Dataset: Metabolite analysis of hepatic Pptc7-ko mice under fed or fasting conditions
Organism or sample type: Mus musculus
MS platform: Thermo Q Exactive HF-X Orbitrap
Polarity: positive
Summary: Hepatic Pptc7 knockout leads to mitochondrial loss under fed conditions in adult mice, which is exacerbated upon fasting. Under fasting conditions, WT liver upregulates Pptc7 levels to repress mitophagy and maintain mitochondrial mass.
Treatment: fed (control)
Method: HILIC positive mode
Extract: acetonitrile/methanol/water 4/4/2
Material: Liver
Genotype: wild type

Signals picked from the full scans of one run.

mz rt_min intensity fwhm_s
713.0672 8.06 3.7e5 3
711.0697 8.06 2.4e5 3
715.0639 8.06 2.4e5 3
198.0106 8.07 1.0e6 7
442.3529 8.07 5.2e5 4
382.2588 8.07 2.9e5 3
74.0971 8.09 1.2e6 13
212.0951 8.09 1.0e6 7
538.3869 8.09 6.0e5 3
242.0999 8.09 4.9e5 7
550.3869 8.09 2.7e5 3
326.1961 8.09 2.5e5 3
152.0706 8.10 1.5e6 5
136.0618 8.10 1.5e6 16
101.0714 8.10 1.2e6 7
118.0865 8.10 9.6e5 5
415.2113 8.10 7.9e5 9
114.0665 8.10 7.2e5 16
440.3370 8.10 6.8e5 3
566.3219 8.10 6.0e5 4
244.2635 8.10 3.5e5 55
233.1133 8.10 3.3e5 3
298.2013 8.10 3.3e5 3
231.1340 8.10 3.1e5 3
106.0867 8.10 3.0e5 4
574.3171 8.10 2.6e5 4
123.9716 8.10 2.4e5 10
137.0458 8.10 2.3e5 6
258.2792 8.10 2.3e5 4
432.2381 8.10 2.3e5 11
598.3173 8.10 2.1e5 4
416.3370 8.11 2.3e6 3
708.5116 8.11 1.7e6 2
414.3215 8.11 1.4e6 3
305.1607 8.11 1.0e6 3
230.2479 8.11 6.7e5 4
100.0874 8.11 5.2e5 18
102.0918 8.11 4.7e5 8
460.2696 8.11 4.0e5 3
386.2900 8.11 3.1e5 5
